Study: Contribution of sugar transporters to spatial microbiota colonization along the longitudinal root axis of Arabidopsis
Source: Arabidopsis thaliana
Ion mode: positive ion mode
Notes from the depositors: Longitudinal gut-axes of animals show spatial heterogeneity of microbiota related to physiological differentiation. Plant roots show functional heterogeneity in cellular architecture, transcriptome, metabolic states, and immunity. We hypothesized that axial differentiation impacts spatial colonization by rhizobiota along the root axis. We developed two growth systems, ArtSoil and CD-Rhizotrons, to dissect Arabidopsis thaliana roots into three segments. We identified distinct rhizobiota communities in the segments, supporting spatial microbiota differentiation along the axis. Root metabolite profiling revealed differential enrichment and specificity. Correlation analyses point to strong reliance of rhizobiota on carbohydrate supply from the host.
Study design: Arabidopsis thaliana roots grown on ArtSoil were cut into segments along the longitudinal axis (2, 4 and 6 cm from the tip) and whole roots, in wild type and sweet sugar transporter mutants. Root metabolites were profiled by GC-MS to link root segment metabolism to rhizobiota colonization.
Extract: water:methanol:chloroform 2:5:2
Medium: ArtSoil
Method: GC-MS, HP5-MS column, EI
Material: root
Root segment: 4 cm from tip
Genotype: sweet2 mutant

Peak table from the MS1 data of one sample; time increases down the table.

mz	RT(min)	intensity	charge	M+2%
288.0	6.50	1.5e3	-	-
143.9	6.50	1.2e3	-	-
217.0	6.50	3.8e3	-	-
102.0	6.51	2.7e3	-	-
154.0	6.55	8.6e3	1	-
156.1	6.59	1.5e3	-	-
111.0	6.60	4.0e3	-	-
173.1	6.60	3.1e3	1	-
144.0	6.60	1.7e3	-	-
198.0	6.60	1.4e3	-	-
159.1	6.60	9.1e3	-	-
129.0	6.60	7.6e3	-	-
160.1	6.60	4.7e3	-	-
157.0	6.60	1.2e3	-	-
115.1	6.60	6.5e3	-	-
143.0	6.60	5.8e3	-	-
109.1	6.60	4.1e3	-	-
66.9	6.60	3.3e3	-	-
95.1	6.61	1.6e3	-	-
113.1	6.61	8.7e3	-	-
114.0	6.62	1.6e3	-	-
99.0	6.62	3.9e3	-	-
112.1	6.62	4.3e3	-	-
98.1	6.62	2.9e3	-	-
170.1	6.62	1.2e3	-	-
136.0	6.63	5.0e3	1	-
105.0	6.63	8.3e3	-	-
244.0	6.65	6.2e3	1	11
151.0	6.65	4.0e3	-	-
151.9	6.65	1.4e3	-	-
274.0	6.66	1.2e3	-	-
89.0	6.67	4.2e3	-	-
112.1	6.67	4.1e3	-	-
61.0	6.67	3.6e3	-	-
83.1	6.67	2.7e3	-	-
111.0	6.67	2.6e3	-	-
82.0	6.67	1.2e3	-	-
101.9	6.67	2.3e3	-	-
190.1	6.67	7.3e3	-	-
100.0	6.67	5.6e3	-	-
218.0	6.67	5.0e3	1	11
191.1	6.67	2.7e3	-	-
128.0	6.67	2.6e3	-	-
94.0	6.67	2.1e3	-	-
192.0	6.67	1.2e3	-	-
114.0	6.68	1.9e3	-	-
84.1	6.68	4.2e3	-	-
204.0	6.68	2.5e3	1	-
85.1	6.69	8.8e3	-	-
113.1	6.69	3.6e3	-	-
99.1	6.69	1.7e3	-	-
155.0	6.77	1.7e3	-	-
183.0	6.81	1.4e3	-	-
145.0	6.82	1.4e3	-	-
214.0	6.83	1.7e3	-	-
278.0	6.84	2.6e3	-	-
225.0	6.85	5.9e3	1	17
240.0	6.85	5.7e3	1	8
332.1	6.85	4.0e3	1	16
205.0	6.85	2.5e3	-	-
155.0	6.85	6.1e3	1	13
204.0	6.85	4.2e3	-	-
221.0	6.85	3.4e3	-	-
104.0	6.85	2.3e3	-	-
150.9	6.85	1.4e3	-	-
103.0	6.85	6.8e3	-	-
105.0	6.85	5.2e3	-	-
176.0	6.85	2.8e3	-	-
113.1	6.86	2.4e3	-	-
67.0	6.86	9.0e3	-	-
95.1	6.86	8.9e3	-	-
138.1	6.86	8.5e3	-	-
141.1	6.86	7.0e3	-	-
123.1	6.86	6.7e3	-	-
80.1	6.86	6.1e3	-	-
94.0	6.86	6.1e3	-	-
111.1	6.86	4.9e3	-	-
108.0	6.86	4.4e3	-	-
112.1	6.86	4.3e3	-	-
93.0	6.86	4.0e3	-	-
101.0	6.86	3.6e3	-	-
140.1	6.86	3.5e3	-	-
121.1	6.86	3.2e3	-	-
109.0	6.86	2.6e3	-	-
114.0	6.86	2.5e3	-	-
65.0	6.86	2.2e3	-	-
168.1	6.86	1.5e3	-	-
92.0	6.86	1.2e3	-	-
153.0	6.86	1.2e3	-	-
81.1	6.86	8.4e3	-	-
68.1	6.86	4.6e3	-	-
325.1	6.91	5.8e3	-	-
265.0	6.91	2.9e3	1	-
326.0	6.91	2.5e3	-	-
193.0	6.91	1.3e3	-	-
327.0	6.91	1.2e3	1	-
207.0	6.91	3.7e3	-	-
248.9	6.91	1.8e3	1	-
228.0	6.92	4.3e3	-	-
129.0	6.92	1.8e3	-	-
140.1	6.93	3.0e3	-	-
114.0	6.93	2.5e3	-	-
81.1	6.93	9.0e3	-	-
67.0	6.93	8.8e3	-	-
138.1	6.93	7.3e3	-	-
122.1	6.93	7.2e3	-	-
80.0	6.93	6.7e3	-	-
94.0	6.93	6.2e3	-	-
111.1	6.93	4.6e3	-	-
112.1	6.93	4.3e3	-	-
108.0	6.93	4.1e3	-	-
101.0	6.93	3.2e3	-	-
121.0	6.93	2.9e3	-	-
65.0	6.93	2.0e3	-	-
95.1	6.93	7.4e3	-	-
141.1	6.93	6.3e3	-	-
123.1	6.93	5.6e3	-	-
93.0	6.93	4.4e3	-	-
168.0	6.96	1.8e3	-	-
182.0	6.96	2.5e3	-	-
253.0	6.96	1.2e3	-	-
113.0	6.97	7.8e3	-	-
166.9	6.97	1.7e3	-	-
121.0	6.97	1.5e3	-	-
210.0	6.98	8.9e3	-	-
171.0	6.98	7.9e3	1	-
68.1	6.98	7.2e3	-	-
143.0	6.98	4.9e3	-	-
114.0	6.98	3.7e3	-	-
99.0	6.98	3.2e3	-	-
252.0	6.98	2.9e3	-	-
112.0	6.98	2.7e3	-	-
120.0	6.98	2.5e3	-	-
161.0	6.98	2.1e3	-	-
196.0	6.98	1.6e3	-	-
212.0	6.98	6.3e3	1	-
109.0	6.98	6.2e3	-	-
220.1	6.98	4.1e3	1	19
156.0	6.98	3.6e3	-	-
195.0	6.98	2.6e3	-	-
102.0	6.98	2.0e3	-	-
144.0	6.98	1.9e3	-	-
206.0	6.98	1.5e3	-	-
190.0	6.99	2.6e3	-	-
175.0	6.99	1.1e3	-	-
219.0	6.99	1.6e3	-	-
173.0	7.00	1.8e3	1	-
145.0	7.00	1.7e3	-	-
204.0	7.00	1.3e3	-	-
189.0	7.00	1.1e3	-	-
125.0	7.02	5.1e3	-	-
169.0	7.02	3.9e3	-	-
162.0	7.03	1.4e3	-	-
225.0	7.03	3.5e3	-	-
221.0	7.03	2.4e3	-	-
205.0	7.03	1.9e3	-	-
150.0	7.06	6.7e3	-	-
151.0	7.06	2.2e3	-	-
122.0	7.06	1.9e3	-	-
92.0	7.06	1.6e3	-	-
158.1	7.08	1.6e3	-	-
85.1	7.11	1.0e4	-	-
113.0	7.11	7.4e3	-	-
114.0	7.11	7.0e3	-	-
151.0	7.11	6.5e3	-	-
189.1	7.11	6.4e3	-	-
165.0	7.11	5.6e3	1	-
84.0	7.11	3.1e3	-	-
128.0	7.11	2.3e3	-	-
137.0	7.11	2.0e3	-	-
99.1	7.12	9.2e3	-	-
143.0	7.12	5.0e3	-	-
129.0	7.12	4.7e3	-	-
308.1	7.12	1.1e3	-	-
233.1	7.12	1.1e3	-	-
177.0	7.12	3.2e3	-	-
81.0	7.14	6.0e3	-	-
111.0	7.14	4.6e3	-	-
258.0	7.14	1.2e3	1	-
250.9	7.15	1.9e3	1	-
154.0	7.15	1.8e3	-	-
248.9	7.15	1.2e3	-	-
112.0	7.15	2.8e3	-	-
338.9	7.15	1.5e3	-	-
322.9	7.15	1.2e3	1	-
113.0	7.15	6.9e3	-	-
98.0	7.16	3.0e3	-	-
101.0	7.19	8.2e3	-	-
116.0	7.19	5.1e3	-	-
160.0	7.19	2.9e3	1	-
145.0	7.19	1.8e3	-	-
129.0	7.20	5.4e3	-	-
173.0	7.20	3.6e3	-	-
111.0	7.20	2.8e3	-	-
129.0	7.26	1.6e3	-	-
188.0	7.26	2.4e3	-	-
170.0	7.27	1.5e3	-	-
165.0	7.27	2.6e3	1	-
140.0	7.28	1.6e3	-	-
355.0	7.28	5.8e3	1	21
